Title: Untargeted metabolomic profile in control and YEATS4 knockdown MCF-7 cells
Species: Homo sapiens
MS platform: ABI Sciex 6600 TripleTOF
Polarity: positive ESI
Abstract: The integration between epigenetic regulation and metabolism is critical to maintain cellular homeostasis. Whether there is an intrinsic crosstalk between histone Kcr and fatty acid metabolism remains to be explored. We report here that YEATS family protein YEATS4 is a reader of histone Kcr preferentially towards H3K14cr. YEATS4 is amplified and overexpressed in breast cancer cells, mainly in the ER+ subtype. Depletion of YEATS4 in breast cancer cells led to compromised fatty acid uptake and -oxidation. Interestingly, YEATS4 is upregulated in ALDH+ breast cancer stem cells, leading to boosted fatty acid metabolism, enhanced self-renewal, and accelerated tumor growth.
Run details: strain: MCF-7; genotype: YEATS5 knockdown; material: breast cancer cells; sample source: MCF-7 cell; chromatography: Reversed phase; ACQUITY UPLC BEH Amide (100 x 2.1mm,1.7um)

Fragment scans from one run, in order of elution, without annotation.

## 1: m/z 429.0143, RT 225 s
idx	peak_mz	Relative intensity
1	66.0487	17.80
2	67.8969	17.80
3	117.9853	17.80
4	151.0519	17.80
5	167.0806	17.80
6	184.9462	17.80
7	185.7939	17.80
8	206.9270	17.80
9	236.9519	35.60
10	256.9727	53.37
11	266.9557	71.19
12	278.9637	93.21
13	308.9627	35.60
14	317.0107	35.60
15	338.9805	88.96
16	347.0152	100.00
17	368.9982	71.19
18	387.0004	35.60

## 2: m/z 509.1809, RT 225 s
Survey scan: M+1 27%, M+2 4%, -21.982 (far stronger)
idx	peak_mz	Relative intensity
1	134.0371	18.88
2	266.0861	100.00

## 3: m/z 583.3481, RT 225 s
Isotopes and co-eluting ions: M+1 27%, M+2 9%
idx	peak_mz	Relative intensity
1	71.0868	4.15
2	81.0731	4.15
3	83.0873	4.15
4	85.1055	4.15
5	97.1047	8.29
6	98.9861	4.15
7	99.1189	4.15
8	109.1037	8.29
9	111.1152	4.15
10	134.0371	8.29
11	155.0139	86.82
12	266.0861	82.08
13	267.2841	13.48
14	317.0733	18.18
15	341.3185	100.00
16	421.2800	14.87
17	429.3430	8.29
18	565.3425	10.96

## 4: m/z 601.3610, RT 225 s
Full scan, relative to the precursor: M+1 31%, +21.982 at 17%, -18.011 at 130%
idx	peak_mz	Relative intensity
1	71.0880	3.08
2	111.1196	3.08
3	155.0157	16.82
4	267.2887	4.11
5	317.0833	5.13
6	335.0898	3.08
7	341.3159	100.00
8	342.3266	11.91
9	421.2887	6.02
10	429.3372	8.51
11	565.3358	7.31
12	583.3577	3.08

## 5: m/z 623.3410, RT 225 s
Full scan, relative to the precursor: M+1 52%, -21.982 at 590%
idx	peak_mz	Relative intensity
1	94.8728	4.37
2	107.0728	4.37
3	155.0139	8.74
4	195.9515	4.37
5	203.0476	4.37
6	261.0461	8.74
7	265.0235	4.37
8	267.2818	4.37
9	283.0370	4.37
10	306.7582	4.37
11	317.0783	4.37
12	326.3391	4.37
13	341.3133	46.00
14	342.3240	8.74
15	363.2945	8.74
16	429.3343	8.74
17	443.2836	13.11
18	623.3372	100.00

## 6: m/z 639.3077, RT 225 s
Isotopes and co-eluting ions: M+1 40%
idx	peak_mz	Relative intensity
1	67.0404	3.79
2	112.0564	34.55
3	206.0808	3.79
4	225.9924	3.79
5	244.1051	15.15
6	341.3237	3.79
7	362.2880	7.57
8	447.0286	7.57
9	458.2257	3.79
10	459.2340	11.36
11	477.2393	3.79
12	507.0729	3.79
13	518.9586	3.79
14	573.1719	3.79
15	579.0075	3.79
16	597.1241	3.79
17	623.3513	11.36
18	639.3083	100.00

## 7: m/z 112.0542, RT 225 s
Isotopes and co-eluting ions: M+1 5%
idx	peak_mz	Relative intensity
1	42.0369	6.04
2	52.0200	8.59
3	67.0312	14.98
4	68.0162	15.43
5	69.0458	11.55
6	94.0437	24.06
7	95.0275	100.00
8	112.0519	20.61

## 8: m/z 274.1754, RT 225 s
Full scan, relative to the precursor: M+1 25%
idx	peak_mz	Relative intensity
1	42.0351	20.00
2	43.0554	20.00
3	44.0496	39.99
4	60.0861	20.00
5	67.0289	60.01
6	68.0151	20.00
7	70.0608	20.00
8	71.0489	79.98
9	72.0797	20.00
10	85.0342	100.00
11	88.0819	20.00
12	94.0382	20.00
13	95.0261	79.98
14	98.9777	39.99
15	112.0504	39.99
16	144.1088	60.01
17	167.9865	39.99
18	170.0108	60.01

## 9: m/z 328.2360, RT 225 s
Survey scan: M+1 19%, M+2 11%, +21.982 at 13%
idx	peak_mz	Relative intensity
1	42.0351	7.34
2	59.0621	14.69
3	70.0667	80.42
4	72.0808	29.37
5	85.0796	14.69
6	86.0976	14.69
7	98.9833	22.03
8	116.0743	22.03
9	154.9387	22.03
10	196.9521	22.03
11	198.9611	71.48
12	214.9647	100.00
13	215.1420	14.69
14	226.9611	29.37
15	232.9731	14.69
16	237.9958	14.69
17	254.1509	14.69
18	286.9944	14.69

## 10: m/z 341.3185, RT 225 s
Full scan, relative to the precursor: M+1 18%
idx	peak_mz	Relative intensity
1	57.0342	39.99
2	66.9794	20.00
3	71.0892	39.99
4	81.0769	20.00
5	81.9982	39.99
6	95.1001	20.00
7	100.9801	20.00
8	112.0564	60.01
9	133.1032	20.00
10	161.1879	20.00
11	164.9367	20.00
12	168.9697	20.00
13	172.9443	20.00
14	180.1594	20.00
15	193.9852	20.00
16	196.9600	20.00
17	214.9626	100.00
18	241.0015	39.99

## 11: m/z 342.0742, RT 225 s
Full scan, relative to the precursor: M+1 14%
idx	peak_mz	Relative intensity
1	44.9044	5.74
2	57.0490	5.74
3	60.0588	11.47
4	70.0644	5.74
5	71.0880	5.74
6	98.9805	11.47
7	99.0965	11.47
8	110.9863	5.74
9	112.0564	28.69
10	150.0070	41.53
11	168.0193	11.47
12	182.9867	17.21
13	210.0255	100.00
14	210.9900	17.21
15	222.0254	17.21
16	228.9939	11.47
17	240.9993	11.47
18	265.0075	11.47

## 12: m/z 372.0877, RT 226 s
idx	peak_mz	Relative intensity
1	71.0892	18.10
2	101.0677	18.10
3	112.0534	72.41
4	123.0611	18.10
5	129.0518	18.10
6	136.0623	18.10
7	141.1081	36.21
8	150.0001	100.00
9	163.0416	36.21
10	168.0120	54.30
11	198.9829	72.41
12	210.0235	36.21
13	222.0171	36.21
14	224.0487	36.21
15	227.9637	36.21
16	241.0015	36.21
17	271.0077	90.53
18	355.1228	36.21

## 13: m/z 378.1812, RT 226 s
idx	peak_mz	Relative intensity
1	102.0591	33.33
2	120.0829	100.00
3	129.0582	33.33
4	130.0580	33.33
5	135.0919	33.33
6	137.1826	33.33
7	143.1320	33.33
8	150.0035	33.33
9	174.1328	33.33
10	179.1064	66.65
11	184.9424	33.33
12	189.1033	33.33
13	198.9809	66.65
14	201.1078	33.33
15	223.1430	33.33
16	226.9547	33.33
17	249.1349	66.65
18	266.0838	66.65

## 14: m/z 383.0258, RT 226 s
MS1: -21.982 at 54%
idx	peak_mz	Relative intensity
1	98.0695	10.22
2	112.0623	10.22
3	135.0952	20.43
4	140.0766	10.22
5	150.0018	10.22
6	154.0932	20.43
7	168.0047	10.22
8	179.1046	10.22
9	182.0886	10.22
10	183.0912	10.22
11	206.0364	10.22
12	210.0235	100.00
13	213.1676	10.22
14	220.9650	20.43
15	222.0233	20.43
16	224.0403	20.43
17	244.0985	20.43
18	292.9942	30.66

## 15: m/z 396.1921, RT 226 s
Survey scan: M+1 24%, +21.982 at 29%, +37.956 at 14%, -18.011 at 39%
idx	peak_mz	Relative intensity
1	120.0844	100.00
2	249.1349	4.73
3	267.1440	3.30

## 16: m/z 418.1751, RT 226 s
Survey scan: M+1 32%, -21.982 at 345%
idx	peak_mz	Relative intensity
1	86.0950	6.18
2	120.0829	24.71
3	123.1484	6.18
4	144.9638	6.18
5	170.0474	24.71
6	173.1587	6.18
7	175.0353	6.18
8	226.9675	24.71
9	238.9659	6.18
10	244.9732	24.71
11	256.9840	18.53
12	261.0484	12.35
13	271.1164	18.53
14	316.9932	49.71
15	317.1233	100.00
16	356.1723	18.53
17	400.1654	12.35
18	418.1762	91.89

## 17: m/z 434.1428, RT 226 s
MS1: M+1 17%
idx	peak_mz	Relative intensity
1	103.0411	25.00
2	154.0496	25.00
3	155.0192	25.00
4	188.1363	25.00
5	191.1594	25.00
6	251.7169	25.00
7	257.0764	25.00
8	261.0643	25.00
9	266.0701	25.00
10	292.1985	25.00
11	298.9880	25.00
12	299.1120	50.00
13	315.3339	25.00
14	315.9332	25.00
15	316.1130	25.00
16	317.0032	25.00
17	360.1005	100.00
18	418.1619	50.00

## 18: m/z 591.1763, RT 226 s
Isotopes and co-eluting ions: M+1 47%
idx	peak_mz	Relative intensity
1	59.0621	12.78
2	112.0534	100.00
3	155.0192	6.39
4	205.9597	6.39
5	215.2491	6.39
6	244.1051	12.78
7	257.0651	6.39
8	271.8574	6.39
9	286.9207	6.39
10	348.0815	6.39
11	375.0865	5.48
12	377.3353	5.48
13	396.3204	12.78
14	410.3160	6.39
15	451.0042	6.39
16	500.9992	6.39
17	534.5372	6.39
18	575.2936	6.39

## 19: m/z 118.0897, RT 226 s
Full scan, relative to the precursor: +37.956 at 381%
idx	peak_mz	Relative intensity
1	42.0333	6.64
2	44.0505	6.64
3	45.0476	6.64
4	53.0825	6.64
5	55.0541	6.64
6	56.0156	6.64
7	58.0661	100.00
8	59.0739	23.24
9	65.0372	6.64
10	66.9437	6.64
11	68.9652	6.64
12	69.9232	6.64
13	72.0903	7.75
14	73.0277	7.75
15	91.0571	31.01
16	103.0310	7.75
17	106.9593	15.50
18	118.0921	15.50

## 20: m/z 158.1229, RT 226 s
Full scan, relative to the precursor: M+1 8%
idx	peak_mz	Relative intensity
1	42.0342	5.55
2	56.0503	8.33
3	57.9377	5.55
4	58.0651	39.84
5	69.0715	5.55
6	70.0631	5.55
7	71.0761	5.55
8	72.0832	8.33
9	74.0617	5.55
10	82.0694	5.55
11	84.0856	5.55
12	85.0899	5.55
13	86.0988	8.33
14	98.1015	13.88
15	98.9776	11.10
16	102.0576	19.69
17	112.1173	8.33
18	158.1263	100.00

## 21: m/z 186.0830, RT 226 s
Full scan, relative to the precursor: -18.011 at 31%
idx	peak_mz	Relative intensity
1	58.0651	25.00
2	70.0667	25.00
3	71.9818	25.00
4	81.0338	25.00
5	84.9966	100.00
6	102.0618	25.00
7	103.0082	25.00
8	103.9775	25.00
9	106.0716	50.00
10	112.0057	25.00
11	113.0044	50.00
12	116.1045	25.00
13	121.9845	25.00
14	126.0188	25.00
15	127.0084	25.00
16	130.0739	25.00
17	144.0092	25.00
18	158.1263	25.00

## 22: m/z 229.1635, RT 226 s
idx	peak_mz	Relative intensity
1	44.0542	3.20
2	56.9630	3.20
3	65.9664	3.20
4	69.0715	3.20
5	70.0667	100.00
6	72.0820	3.20
7	73.0061	3.20
8	84.0843	3.20
9	86.0988	50.20
10	87.0443	3.20
11	98.0639	3.20
12	100.9955	6.39
13	105.9472	6.39
14	115.0845	6.39
15	116.0727	76.27
16	138.9610	9.58
17	146.9212	9.58
18	183.0987	12.78

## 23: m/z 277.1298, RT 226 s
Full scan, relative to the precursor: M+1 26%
idx	peak_mz	Relative intensity
1	40.0109	14.84
2	54.9885	12.72
3	69.0726	14.84
4	76.0267	14.84
5	82.0299	29.69
6	86.1015	29.69
7	88.1109	14.84
8	98.9776	100.00
9	100.9856	14.84
10	116.0757	14.84
11	121.1075	14.84
12	140.0033	29.69
13	157.0554	14.84
14	173.0143	12.72
15	174.0548	12.72
16	176.9760	12.72
17	185.0129	14.84
18	208.9899	14.84

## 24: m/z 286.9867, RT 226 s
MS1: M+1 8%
idx	peak_mz	Relative intensity
1	61.0112	7.73
2	98.9790	7.73
3	100.0894	7.73
4	112.0563	7.73
5	112.9223	7.73
6	120.0258	7.73
7	124.0780	7.73
8	140.0066	15.47
9	154.9351	69.43
10	156.8970	7.73
11	172.9441	30.93
12	196.9500	30.93
13	198.9689	51.56
14	214.9625	100.00
15	216.9782	15.47
16	226.9651	23.21
17	232.9729	15.47
18	255.9912	15.47

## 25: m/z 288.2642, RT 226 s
idx	peak_mz	Relative intensity
1	43.0231	6.07
2	58.0683	6.07
3	88.0766	12.14
4	89.0367	6.07
5	96.1142	6.07
6	98.9818	12.14
7	100.9955	6.07
8	106.0919	6.07
9	107.0858	6.07
10	108.0843	6.07
11	112.0533	100.00
12	119.8703	6.07
13	121.9783	6.07
14	128.9879	18.21
15	153.0655	6.07
16	159.0342	12.14
17	198.9649	12.14
18	226.9630	12.14

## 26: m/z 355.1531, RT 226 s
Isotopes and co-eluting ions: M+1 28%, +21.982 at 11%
idx	peak_mz	Relative intensity
1	112.0533	100.00
2	210.9857	6.18
3	228.9959	4.12
4	256.1891	4.12

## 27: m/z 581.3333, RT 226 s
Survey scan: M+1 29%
idx	peak_mz	Relative intensity
1	69.0726	9.95
2	83.0885	3.32
3	95.0863	6.63
4	99.0825	3.32
5	109.1065	3.32
6	112.0577	6.63
7	135.1212	6.63
8	155.0120	80.91
9	167.1477	6.63
10	243.0434	6.63
11	247.2549	9.95
12	265.2658	31.91
13	317.0730	13.27
14	339.3012	100.00
15	419.2773	6.63
16	427.3328	9.95
17	461.0153	6.63
18	563.3188	16.59

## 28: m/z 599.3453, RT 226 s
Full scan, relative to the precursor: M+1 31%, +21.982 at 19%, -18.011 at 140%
idx	peak_mz	Relative intensity
1	95.0863	4.71
2	155.0138	29.93
3	247.2505	4.71
4	265.2635	13.42
5	317.0780	7.07
6	335.0844	11.79
7	339.3038	100.00
8	340.3063	9.43
9	425.9772	4.71
10	427.3270	9.43
11	563.3256	4.71
12	564.3300	4.71
13	581.3156	4.71
14	582.3123	4.71

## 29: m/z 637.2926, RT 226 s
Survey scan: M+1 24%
idx	peak_mz	Relative intensity
1	155.0050	6.37
2	193.1795	6.37
3	199.1790	6.37
4	298.0044	6.37
5	304.1348	6.37
6	317.0104	6.37
7	322.1633	25.49
8	325.1619	6.37
9	339.2960	31.86
10	384.8714	6.37
11	400.1173	6.37
12	407.2554	6.37
13	427.3183	12.74
14	435.2275	19.12
15	457.2210	38.40
16	475.2239	12.74
17	498.2344	12.74
18	637.2982	100.00

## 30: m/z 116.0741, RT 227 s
idx	peak_mz	Relative intensity
1	41.0433	33.33
2	46.9606	28.56
3	55.0646	28.56
4	56.0640	33.33
5	58.0661	28.56
6	59.0350	28.56
7	60.0000	28.56
8	64.9431	28.56
9	67.0334	28.56
10	70.0655	100.00
11	72.0295	28.56
12	73.9868	28.56
13	74.9278	33.33
14	75.9838	28.56
15	77.0410	28.56
16	79.0310	28.56
17	79.9331	28.56
18	80.8909	28.56
